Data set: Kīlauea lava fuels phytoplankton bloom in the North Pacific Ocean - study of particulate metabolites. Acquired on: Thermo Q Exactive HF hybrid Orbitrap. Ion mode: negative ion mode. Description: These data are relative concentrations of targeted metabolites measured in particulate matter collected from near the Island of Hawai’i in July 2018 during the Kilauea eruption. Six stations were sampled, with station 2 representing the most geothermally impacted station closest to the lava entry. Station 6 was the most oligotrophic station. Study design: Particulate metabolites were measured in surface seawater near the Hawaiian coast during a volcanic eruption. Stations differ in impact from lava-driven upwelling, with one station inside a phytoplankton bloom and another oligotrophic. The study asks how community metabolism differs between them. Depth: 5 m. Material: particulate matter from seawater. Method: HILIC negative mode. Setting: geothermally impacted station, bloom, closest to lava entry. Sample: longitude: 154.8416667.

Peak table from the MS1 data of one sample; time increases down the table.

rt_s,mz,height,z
391,411.090,1.5e5,-
391,268.946,1.2e5,-
391,377.143,1.1e5,-
391,162.893,1.1e5,-
391,61.004,1.1e5,-
391,117.018,8.0e4,-
392,148.062,2.1e5,-
392,309.113,9.5e4,-
393,227.747,1.1e5,-
393,280.265,8.7e4,-
394,61.008,9.9e4,-
394,112.985,7.0e4,-
395,437.803,8.5e4,-
395,340.908,6.9e4,-
395,325.185,6.3e4,-
398,107.035,1.8e5,-
398,109.040,1.1e5,-
398,199.170,9.9e4,-
398,212.938,6.8e4,-
398,140.071,6.7e4,-
399,79.956,2.3e5,-
399,115.039,6.8e4,-
400,135.030,3.8e5,-
400,226.109,8.2e4,-
400,226.083,7.1e4,-
401,61.003,1.4e5,-
401,61.010,1.4e5,-
401,437.088,1.1e5,-
401,250.145,9.1e4,-
401,159.893,8.4e4,-
401,152.035,6.8e4,-
402,61.027,1.9e5,-
402,184.007,5.9e4,-
404,60.957,2.2e5,-
407,473.284,7.6e4,-
408,235.121,1.3e5,-
408,88.003,9.2e4,-
410,106.040,3.5e5,-
410,135.944,3.0e5,-
410,437.803,2.4e5,-
410,132.867,2.2e5,-
410,435.805,1.2e5,-
410,126.904,5.9e4,-
411,210.059,3.6e5,-
411,158.008,2.3e5,-
411,182.049,1.4e5,-
411,60.974,1.3e5,-
411,60.979,1.1e5,-
411,212.872,7.7e4,-
411,109.941,6.1e4,-
412,61.010,1.2e5,-
412,128.034,9.1e4,-
414,214.080,3.2e5,-
414,60.869,2.9e5,-
414,160.892,9.3e4,-
414,122.975,8.8e4,-
414,82.953,7.2e4,-
415,227.745,1.3e5,-
415,211.282,8.5e4,-
415,156.066,6.0e4,-
417,96.976,3.6e5,-
417,238.109,7.8e4,-
418,233.155,7.5e4,-
418,117.055,6.0e4,-
419,206.163,6.9e4,-
419,156.996,6.1e4,-
419,148.112,6.0e4,-
420,137.027,8.1e4,-
421,61.009,1.3e5,-
421,134.864,6.4e4,-
422,216.830,6.8e4,-
422,157.012,6.0e4,-
423,61.017,3.6e5,-
423,90.970,3.5e5,-
423,152.002,2.0e5,-
423,157.050,8.3e4,-
423,98.024,6.7e4,-
423,126.904,6.2e4,-
424,234.872,3.3e5,-
424,60.966,1.9e5,-
424,99.925,1.4e5,-
424,318.849,1.1e5,-
424,430.835,6.9e4,-
424,265.148,6.4e4,-
425,60.967,2.6e5,-
425,88.003,8.4e4,-
425,210.932,6.9e4,-
425,280.265,6.0e4,-
425,312.850,6.0e4,-
425,83.024,2.8e5,-
425,232.925,2.4e5,-
425,242.873,2.3e5,-
425,109.040,2.0e5,-
425,155.946,1.8e5,-
425,256.086,1.6e5,-
425,292.892,1.3e5,-
425,132.056,1.3e5,-
425,316.848,9.1e4,-
425,310.903,7.1e4,-
425,169.849,6.4e4,-
426,61.027,1.9e5,-
426,101.023,1.2e5,-
426,184.007,7.6e4,-
427,237.871,3.7e5,-
427,156.943,1.3e5,-
427,64.000,8.0e4,-
427,150.937,6.3e4,-
428,236.871,2.3e5,-
428,206.046,9.8e4,-
429,173.957,2.6e5,-
429,229.144,9.8e4,-
429,129.091,7.8e4,-
429,242.104,5.9e4,-
430,61.036,1.6e5,-
430,208.934,1.5e5,-
430,148.961,5.9e4,-
431,239.871,2.7e5,-
431,174.954,2.0e5,-
431,473.283,1.0e5,-
433,107.035,2.1e5,-
433,192.911,7.8e4,-
433,180.052,7.5e4,-
434,366.036,8.9e4,-
434,117.091,6.9e4,-
435,60.967,1.4e5,-
436,170.082,9.7e4,-
436,165.019,6.9e4,-
436,140.965,6.6e4,-
436,134.864,1.3e5,-
436,435.805,9.2e4,-
436,265.148,7.7e4,-
437,212.937,1.1e5,-
437,124.990,6.9e4,-
437,233.155,6.8e4,-
437,162.077,6.3e4,-
438,216.830,1.1e5,-
439,227.745,1.0e5,-
439,156.066,8.9e4,-
439,244.131,7.3e4,-
439,343.064,7.1e4,-
439,280.265,5.7e4,-
440,96.984,1.3e5,-
440,61.036,1.2e5,-
441,109.040,1.5e5,-
441,102.055,1.4e5,-
441,61.037,7.5e4,-
441,212.872,6.3e4,-
441,126.904,5.8e4,-
442,135.029,1.2e5,-
442,160.892,9.1e4,-
443,95.024,5.6e4,-
444,60.869,3.4e5,-
444,60.974,1.2e5,-
444,211.282,8.1e4,-
445,88.003,1.1e5,-
445,139.050,8.6e4,-
445,159.893,8.0e4,-
445,340.908,7.6e4,-
445,184.007,5.6e4,-
445,214.080,2.4e5,-
445,215.129,1.5e5,-
445,88.039,9.1e4,-
445,169.849,6.8e4,-
446,206.047,7.1e4,-
447,437.803,1.0e5,-
447,226.108,8.9e4,-
447,187.061,7.0e4,-
448,61.998,1.3e5,-
448,238.109,1.0e5,-
448,71.013,9.7e4,-
448,102.988,7.0e4,-
448,118.050,6.8e4,-
449,164.035,2.5e5,-
449,82.953,1.0e5,-
450,161.045,1.5e5,-
450,215.092,8.9e4,-
452,159.077,1.8e5,-
452,140.071,1.2e5,-
452,127.896,1.2e5,-
452,160.061,9.9e4,-
452,115.039,9.0e4,-
452,147.029,7.8e4,-
452,120.045,7.8e4,-
452,165.040,6.3e4,-
452,163.006,5.6e4,-
453,121.050,3.6e5,-
453,126.997,3.3e5,-
453,131.083,2.9e5,-
453,232.925,8.5e4,-
454,216.830,7.9e4,-
455,88.003,1.0e5,-
456,83.024,2.5e5,-
456,125.990,2.3e5,-
457,61.017,3.6e5,-
457,298.957,3.6e5,-
457,61.002,3.1e5,-
457,78.966,1.5e5,-
457,84.008,1.0e5,-
457,266.090,9.0e4,-
457,160.892,7.9e4,-
458,105.935,2.6e5,-
458,60.974,1.6e5,-
458,61.009,1.5e5,-
459,336.080,2.1e5,-
459,107.933,1.4e5,-
459,272.973,1.3e5,-
460,227.740,1.5e5,-
460,60.979,1.3e5,-
460,196.866,1.1e5,-
461,122.975,1.6e5,-
462,135.944,2.9e5,-
462,165.019,6.9e4,-
463,167.057,2.9e5,-
463,159.893,7.0e4,-
464,60.947,2.4e5,-
464,199.170,7.6e4,-
465,61.027,2.2e5,-
465,60.966,2.2e5,-
466,135.030,1.1e5,-
466,233.155,7.4e4,-
467,346.872,3.6e5,-
467,151.062,2.3e5,-
467,60.957,2.3e5,-
467,61.004,1.2e5,-
468,141.001,1.8e5,-
469,267.074,3.4e5,-
469,227.201,1.0e5,-
469,140.071,8.0e4,-
471,84.008,9.9e4,-
472,83.024,2.5e5,-
472,134.960,2.0e5,-
472,268.072,1.8e5,-
473,328.906,1.7e5,-
473,235.954,1.1e5,-
473,199.170,9.3e4,-
474,139.016,1.6e5,-
475,162.042,1.5e5,-
475,128.993,1.1e5,-
475,228.070,9.1e4,-
475,135.030,5.7e4,-
476,162.893,1.2e5,-
476,272.884,7.5e4,-
477,194.868,1.3e5,-
478,136.040,1.9e5,-
478,82.953,6.7e4,-
479,125.899,2.8e5,-
479,140.071,7.0e4,-
479,115.039,5.9e4,-
480,61.027,2.2e5,-
480,211.282,8.1e4,-
480,88.003,7.5e4,-
480,129.091,6.4e4,-
481,61.009,1.2e5,-
481,161.045,7.1e4,-
482,376.935,1.7e5,-
482,60.974,1.1e5,-
482,242.104,7.0e4,-
483,203.869,9.3e4,-
485,154.087,7.0e4,-
485,117.040,6.7e4,-
486,132.867,6.4e4,-
486,60.980,1.4e5,-
486,146.024,6.9e4,-
486,95.975,5.1e4,-
488,336.328,8.9e4,-
488,88.003,8.0e4,-
488,137.027,5.7e4,-
489,109.040,3.6e5,-
489,107.035,3.5e5,-
489,212.938,9.4e4,-
489,160.892,7.1e4,-
490,60.967,1.6e5,-
490,205.867,7.2e4,-
492,195.905,1.4e5,-
492,152.035,8.5e4,-
492,150.937,6.5e4,-
492,311.169,6.0e4,-
493,315.849,7.1e4,-
493,117.091,6.2e4,-
494,116.933,3.9e5,-
494,132.983,2.2e5,-
494,146.045,1.8e5,-
494,242.078,1.7e5,-
495,60.870,3.1e5,-
495,173.957,2.5e5,-
495,256.086,1.6e5,-
495,140.071,9.1e4,-
496,293.177,1.0e5,-
496,106.980,1.0e5,-
496,228.070,7.8e4,-
496,235.121,5.8e4,-
497,232.925,1.7e5,-
497,148.961,1.5e5,-
497,132.867,7.3e4,-
497,154.087,5.9e4,-
498,235.954,1.2e5,-
498,135.029,8.3e4,-
498,126.904,7.1e4,-
499,98.024,7.3e4,-
499,208.934,1.6e5,-
499,60.974,1.2e5,-
499,243.018,8.9e4,-
499,184.007,8.7e4,-
500,156.943,1.4e5,-
500,199.170,8.9e4,-
500,292.892,7.8e4,-
500,316.848,7.0e4,-
500,192.911,6.5e4,-
501,213.074,2.7e5,-
501,155.946,1.7e5,-
501,318.849,9.2e4,-
501,302.001,8.8e4,-
502,205.999,9.7e4,-
503,190.022,2.3e5,-
503,151.039,1.3e5,-
503,60.974,1.1e5,-
503,82.953,8.6e4,-
504,164.035,1.8e5,-
504,61.004,1.3e5,-
504,230.015,1.3e5,-
504,361.131,1.3e5,-
504,265.148,8.2e4,-
504,101.023,7.7e4,-
504,248.013,7.3e4,-
504,233.925,5.6e4,-
505,215.129,1.4e5,-
505,227.743,1.0e5,-
505,272.884,7.1e4,-
506,312.850,7.3e4,-
506,160.097,7.1e4,-
507,107.035,2.4e5,-
507,109.040,1.8e5,-
507,172.023,1.4e5,-
508,60.979,1.0e5,-
508,201.113,7.7e4,-
509,141.001,2.2e5,-
510,126.904,5.9e4,-
511,93.033,2.7e5,-
511,61.036,1.6e5,-
511,302.007,9.4e4,-
511,228.070,8.2e4,-
512,300.009,1.2e5,-
512,259.732,9.5e4,-
513,214.080,3.2e5,-
513,210.059,2.8e5,-
513,141.001,2.1e5,-
513,61.009,1.2e5,-
515,60.869,3.7e5,-
515,481.753,9.6e4,-
516,211.282,8.4e4,-
517,258.783,3.0e5,-
517,260.781,1.9e5,-
517,116.071,1.4e5,-
517,61.004,1.3e5,-
518,256.785,1.7e5,-
518,184.007,7.8e4,-
519,61.017,3.1e5,-
519,60.957,1.8e5,-
519,313.696,1.2e5,-
519,61.010,1.1e5,-
519,378.763,7.6e4,-
519,138.019,9.5e4,-
519,382.764,9.1e4,-
519,379.764,7.5e4,-
519,196.065,6.2e4,-
520,60.967,2.5e5,-
520,383.711,1.1e5,-
520,171.138,1.1e5,-
521,205.900,1.3e5,-
521,296.788,1.3e5,-
522,302.786,2.3e5,-
522,304.785,1.9e5,-
522,301.786,1.8e5,-
522,300.785,1.6e5,-
522,299.787,1.4e5,-
522,311.698,1.2e5,-
523,370.648,3.8e5,-
523,384.711,2.2e5,-
523,298.786,1.8e5,-
523,381.712,1.3e5,-
523,386.711,1.1e5,-
523,363.652,1.1e5,-
524,322.728,1.8e5,-
524,109.040,1.5e5,-
525,83.024,2.7e5,-
525,107.035,2.3e5,-
525,276.719,1.5e5,-
526,61.027,2.2e5,-
526,380.711,1.6e5,-
526,382.711,1.5e5,-
526,256.879,1.3e5,-
526,378.713,1.1e5,-
526,223.808,8.5e4,-
526,348.707,5.8e4,-
528,475.825,1.3e5,-
529,151.025,2.0e5,-
529,282.712,1.8e5,-
529,258.814,1.6e5,-
530,124.121,1.5e5,-
530,221.809,9.8e4,-
